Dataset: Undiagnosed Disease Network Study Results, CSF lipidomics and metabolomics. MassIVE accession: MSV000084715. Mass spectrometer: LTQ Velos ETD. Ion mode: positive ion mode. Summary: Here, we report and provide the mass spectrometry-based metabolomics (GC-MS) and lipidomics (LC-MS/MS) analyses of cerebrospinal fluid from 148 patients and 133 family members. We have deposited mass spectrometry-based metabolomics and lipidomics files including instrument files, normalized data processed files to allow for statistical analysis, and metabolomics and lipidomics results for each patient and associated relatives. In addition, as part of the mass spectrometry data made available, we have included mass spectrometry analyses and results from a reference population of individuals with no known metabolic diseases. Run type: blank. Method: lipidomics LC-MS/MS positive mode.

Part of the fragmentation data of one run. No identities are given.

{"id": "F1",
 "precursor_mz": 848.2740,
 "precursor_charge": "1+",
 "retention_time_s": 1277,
 "mz_values": [149.045, 223.065, 225.042, 242.769, 263.881, 267.000, 281.052, 285.011, 299.063, 341.018, 355.071, 359.030, 371.101, 383.746, 429.092, 489.766, 517.462, 683.022],
 "intensity_values": [8, 11, 4, 4, 3, 14, 29, 24, 18, 39, 100, 25, 5, 3, 7, 3, 4, 3]}

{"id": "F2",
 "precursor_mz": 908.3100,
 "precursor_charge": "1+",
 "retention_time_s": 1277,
 "mz_values": [280.999, 355.037, 356.081, 357.040, 371.075, 372.997, 429.156, 431.117, 445.068, 447.093, 503.007, 504.185, 505.062, 578.056, 579.050, 814.889, 816.254, 817.172],
 "intensity_values": [6, 34, 17, 23, 8, 5, 9, 7, 5, 6, 6, 10, 14, 4, 11, 5, 27, 100]}

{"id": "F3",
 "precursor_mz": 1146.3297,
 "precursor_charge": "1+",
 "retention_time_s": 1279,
 "mz_values": [267.039, 281.095, 299.117, 355.062, 356.148, 371.125, 429.103, 430.084, 445.379, 447.945, 503.233, 577.409, 578.271, 874.115, 890.321, 1110.528, 1111.776, 1112.445],
 "intensity_values": [6, 6, 6, 29, 20, 7, 38, 20, 12, 6, 17, 16, 7, 9, 10, 18, 92, 100]}

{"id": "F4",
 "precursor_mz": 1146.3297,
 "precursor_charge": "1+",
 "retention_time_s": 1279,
 "mz_values": [281.117, 285.090, 299.118, 341.186, 355.105, 371.213, 415.111, 429.146, 445.159, 502.569, 503.198, 577.172, 651.166, 873.158, 1095.497, 1109.124, 1110.591, 1111.368],
 "intensity_values": [4, 3, 3, 6, 39, 7, 2, 40, 10, 2, 15, 8, 4, 2, 2, 4, 49, 100]}

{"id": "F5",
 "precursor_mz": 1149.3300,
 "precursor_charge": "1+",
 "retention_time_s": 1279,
 "mz_values": [281.107, 343.007, 355.134, 356.107, 358.030, 373.274, 429.297, 430.129, 431.127, 445.256, 448.412, 504.149, 505.154, 506.201, 744.375, 1098.286, 1113.538, 1114.338],
 "intensity_values": [5, 8, 24, 9, 4, 8, 20, 8, 17, 5, 4, 9, 10, 4, 5, 8, 52, 100]}

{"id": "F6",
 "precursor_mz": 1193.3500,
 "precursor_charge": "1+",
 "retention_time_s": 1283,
 "mz_values": [749.518, 840.316, 969.368, 971.354, 1005.708, 1108.140, 1157.395, 1175.367, 1177.640],
 "intensity_values": [20, 23, 64, 25, 30, 54, 57, 54, 100]}

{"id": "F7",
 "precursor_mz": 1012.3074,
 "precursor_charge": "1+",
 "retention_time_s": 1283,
 "mz_values": [147.066, 149.045, 207.033, 221.085, 223.065, 225.044, 237.080, 265.021, 267.000, 281.052, 285.011, 299.062, 311.099, 341.019, 355.071, 359.030, 415.038, 429.090],
 "intensity_values": [6, 20, 8, 11, 13, 14, 81, 3, 23, 43, 45, 32, 4, 58, 100, 39, 9, 11]}

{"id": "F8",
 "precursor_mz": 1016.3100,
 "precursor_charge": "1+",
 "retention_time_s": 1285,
 "mz_values": [237.080, 238.081, 239.075, 266.998, 281.054, 283.051, 285.011, 287.008, 301.058, 341.020, 343.015, 355.070, 356.072, 357.068, 358.069, 359.033, 360.029, 361.025],
 "intensity_values": [100, 44, 32, 25, 51, 53, 38, 23, 28, 33, 51, 85, 69, 77, 34, 26, 26, 28]}

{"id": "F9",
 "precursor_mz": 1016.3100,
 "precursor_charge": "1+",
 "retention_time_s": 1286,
 "mz_values": [355.069, 356.050, 357.031, 429.109, 430.089, 431.096, 432.017, 433.089, 447.108, 503.036, 504.093, 505.116, 506.095, 507.073, 965.425, 966.524, 967.287, 981.310],
 "intensity_values": [12, 9, 13, 16, 16, 29, 11, 7, 7, 9, 14, 25, 14, 13, 10, 34, 100, 28]}

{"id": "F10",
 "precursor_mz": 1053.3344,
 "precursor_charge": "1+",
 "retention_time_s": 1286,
 "mz_values": [475.117, 606.803, 669.104, 683.113, 693.382, 757.195, 811.495, 843.455, 859.963, 891.180, 934.452, 952.245, 965.172, 968.066, 1008.206, 1016.389, 1035.610, 1036.803],
 "intensity_values": [29, 28, 13, 35, 10, 12, 10, 8, 8, 79, 13, 25, 100, 59, 24, 16, 37, 19]}

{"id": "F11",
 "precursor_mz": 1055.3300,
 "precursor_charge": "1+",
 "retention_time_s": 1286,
 "mz_values": [337.146, 355.101, 356.030, 584.600, 643.375, 757.310, 759.041, 857.292, 878.984, 893.237, 967.150],
 "intensity_values": [28, 22, 25, 18, 43, 59, 73, 63, 45, 100, 65]}

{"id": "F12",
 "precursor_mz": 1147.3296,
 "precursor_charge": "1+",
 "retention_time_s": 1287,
 "mz_values": [266.143, 280.926, 299.045, 341.202, 355.116, 357.229, 373.234, 429.207, 431.180, 445.183, 503.026, 505.100, 579.321, 891.382, 1111.506, 1112.312, 1113.292, 1130.855],
 "intensity_values": [7, 10, 20, 7, 40, 7, 6, 35, 11, 21, 5, 9, 8, 8, 8, 40, 100, 5]}

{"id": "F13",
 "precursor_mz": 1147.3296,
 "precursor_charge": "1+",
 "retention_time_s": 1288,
 "mz_values": [266.899, 281.064, 281.995, 341.015, 355.110, 356.305, 371.108, 429.020, 430.048, 446.175, 504.229, 651.256, 652.118, 800.214, 1095.750, 1109.307, 1112.242, 1112.958],
 "intensity_values": [4, 4, 4, 18, 14, 9, 10, 32, 25, 4, 15, 5, 4, 6, 5, 4, 100, 5]}

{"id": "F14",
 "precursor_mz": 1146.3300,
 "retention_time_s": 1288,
 "mz_values": [281.076, 285.071, 325.105, 341.030, 355.096, 371.287, 415.061, 429.084, 445.204, 503.174, 517.172, 517.897, 519.622, 577.134, 1094.986, 1095.622, 1109.972, 1111.270],
 "intensity_values": [15, 6, 4, 7, 28, 4, 4, 40, 11, 29, 3, 4, 4, 14, 5, 3, 17, 100]}

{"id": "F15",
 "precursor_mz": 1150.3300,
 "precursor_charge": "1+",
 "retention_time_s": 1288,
 "mz_values": [281.129, 343.150, 354.997, 357.175, 430.028, 431.261, 432.055, 503.225, 504.217, 506.187, 507.419, 650.829, 818.382, 1093.020, 1113.218, 1114.744, 1115.483, 1131.549],
 "intensity_values": [10, 14, 20, 14, 13, 25, 11, 7, 12, 22, 14, 11, 9, 11, 10, 100, 100, 8]}

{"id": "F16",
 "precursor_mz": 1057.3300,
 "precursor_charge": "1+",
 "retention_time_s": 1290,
 "mz_values": [281.073, 445.287, 506.337, 679.289, 750.182, 771.537, 841.511, 877.108, 913.118, 954.351, 972.183, 994.533, 997.718],
 "intensity_values": [87, 67, 68, 59, 63, 23, 97, 58, 40, 40, 27, 100, 41]}

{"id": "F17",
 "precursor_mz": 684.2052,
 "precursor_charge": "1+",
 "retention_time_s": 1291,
 "mz_values": [147.066, 149.046, 207.033, 221.085, 223.065, 225.044, 239.096, 267.000, 281.052, 285.011, 299.063, 341.019, 355.071, 359.030, 400.986, 418.997, 429.090, 475.005],
 "intensity_values": [8, 25, 9, 45, 6, 24, 11, 9, 19, 16, 11, 100, 63, 61, 17, 4, 39, 7]}

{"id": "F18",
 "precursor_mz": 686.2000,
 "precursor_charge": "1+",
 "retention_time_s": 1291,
 "mz_values": [149.045, 221.085, 223.080, 225.044, 281.052, 285.011, 341.019, 342.020, 343.017, 355.071, 356.072, 357.069, 359.030, 360.030, 361.028, 429.090, 430.091, 431.089],
 "intensity_values": [54, 72, 21, 40, 24, 21, 100, 61, 98, 60, 37, 60, 62, 37, 61, 26, 22, 48]}

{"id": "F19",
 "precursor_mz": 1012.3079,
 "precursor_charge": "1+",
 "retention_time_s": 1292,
 "mz_values": [147.066, 149.045, 163.061, 207.033, 221.085, 223.064, 225.044, 237.080, 267.000, 281.052, 285.011, 299.062, 324.990, 341.019, 355.071, 359.030, 415.037, 429.091],
 "intensity_values": [7, 21, 4, 8, 14, 13, 17, 91, 27, 47, 40, 27, 4, 60, 100, 41, 8, 10]}

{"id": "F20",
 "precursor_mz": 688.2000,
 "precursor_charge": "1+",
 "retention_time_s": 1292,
 "mz_values": [149.045, 221.085, 223.081, 225.044, 341.019, 342.020, 343.017, 344.017, 345.015, 356.072, 357.069, 358.070, 359.035, 360.030, 361.028, 362.028, 363.026, 431.088],
 "intensity_values": [39, 40, 34, 24, 35, 42, 100, 45, 31, 24, 51, 29, 25, 28, 62, 29, 21, 22]}

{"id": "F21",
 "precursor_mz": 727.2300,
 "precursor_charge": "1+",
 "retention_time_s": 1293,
 "mz_values": [239.228, 389.172, 467.558, 469.315, 485.383, 540.546, 547.417, 551.123, 578.078, 651.578, 667.289, 669.931, 689.256, 691.410, 698.471, 709.817, 710.550, 723.916],
 "intensity_values": [21, 25, 38, 45, 36, 24, 21, 16, 57, 31, 89, 40, 62, 87, 100, 72, 79, 72]}

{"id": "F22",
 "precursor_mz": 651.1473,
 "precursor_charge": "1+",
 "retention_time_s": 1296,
 "mz_values": [207.219, 221.092, 265.094, 281.093, 303.322, 353.348, 355.182, 415.006, 429.174, 489.147, 493.438, 563.200, 565.903, 591.227, 593.243, 607.416, 608.756, 633.519],
 "intensity_values": [16, 69, 14, 12, 12, 9, 65, 12, 58, 100, 13, 37, 14, 22, 25, 12, 17, 29]}

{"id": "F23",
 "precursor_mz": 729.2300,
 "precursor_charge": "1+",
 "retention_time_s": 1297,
 "mz_values": [108.888, 131.046, 171.033, 266.091, 327.773, 379.138, 611.413, 662.241, 669.563],
 "intensity_values": [79, 66, 69, 64, 85, 67, 76, 98, 100]}

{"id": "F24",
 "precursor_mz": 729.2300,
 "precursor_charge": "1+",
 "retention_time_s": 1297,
 "mz_values": [272.107, 319.261, 383.936, 449.288, 459.326, 541.234, 565.540, 594.544, 599.529, 644.331, 653.338, 671.642, 685.051, 686.482, 701.122, 711.632, 712.548, 726.572],
 "intensity_values": [16, 14, 14, 13, 33, 13, 13, 13, 16, 18, 23, 34, 20, 15, 13, 100, 95, 13]}

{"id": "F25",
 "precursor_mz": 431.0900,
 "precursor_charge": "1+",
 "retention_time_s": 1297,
 "mz_values": [147.066, 149.045, 149.063, 150.044, 151.042, 167.056, 225.043, 227.040, 324.987, 326.986, 341.019, 342.019, 343.017, 344.998, 359.030, 360.031, 361.027, 431.089],
 "intensity_values": [10, 27, 3, 5, 13, 2, 3, 1, 1, 7, 20, 18, 100, 2, 11, 9, 70, 8]}

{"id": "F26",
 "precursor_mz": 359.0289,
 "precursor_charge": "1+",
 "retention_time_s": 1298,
 "mz_values": [193.178, 213.123, 269.097, 270.202, 271.096, 283.173, 286.032, 287.218, 288.121, 289.151, 299.238, 313.300, 327.182, 340.322, 341.143, 342.166, 343.193, 344.198],
 "intensity_values": [11, 15, 95, 44, 79, 16, 18, 10, 22, 14, 11, 22, 11, 13, 100, 17, 19, 11]}

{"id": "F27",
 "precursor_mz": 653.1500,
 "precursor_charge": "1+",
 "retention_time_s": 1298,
 "mz_values": [221.036, 277.149, 309.281, 357.112, 393.267, 407.296, 415.185, 431.125, 467.278, 491.119, 497.454, 503.463, 553.465, 565.121, 568.281, 593.400, 595.341, 635.370],
 "intensity_values": [44, 13, 27, 13, 16, 16, 13, 20, 17, 66, 20, 21, 17, 19, 35, 52, 39, 100]}

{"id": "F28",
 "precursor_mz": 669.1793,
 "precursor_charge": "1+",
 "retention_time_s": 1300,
 "mz_values": [131.148, 243.819, 283.263, 311.294, 324.068, 326.966, 344.972, 478.975, 561.768, 580.279, 580.362, 641.293, 649.860, 656.326, 661.233],
 "intensity_values": [28, 28, 100, 80, 27, 56, 40, 35, 36, 34, 32, 35, 35, 41, 30]}

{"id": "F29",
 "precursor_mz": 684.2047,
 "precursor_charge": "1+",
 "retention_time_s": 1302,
 "mz_values": [147.066, 149.045, 207.033, 221.085, 223.065, 225.044, 239.096, 267.000, 281.052, 285.011, 299.063, 341.019, 355.071, 359.030, 400.986, 418.996, 429.090, 475.005],
 "intensity_values": [9, 25, 9, 44, 6, 24, 12, 10, 17, 14, 10, 100, 60, 65, 17, 4, 38, 7]}

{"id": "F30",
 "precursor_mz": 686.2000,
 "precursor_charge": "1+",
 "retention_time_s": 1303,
 "mz_values": [149.045, 221.085, 222.086, 223.080, 225.044, 281.053, 285.011, 341.019, 342.020, 343.017, 355.071, 356.072, 357.070, 359.030, 360.031, 361.027, 429.091, 431.088],
 "intensity_values": [48, 67, 19, 22, 42, 25, 21, 89, 55, 100, 57, 29, 61, 60, 34, 73, 26, 51]}
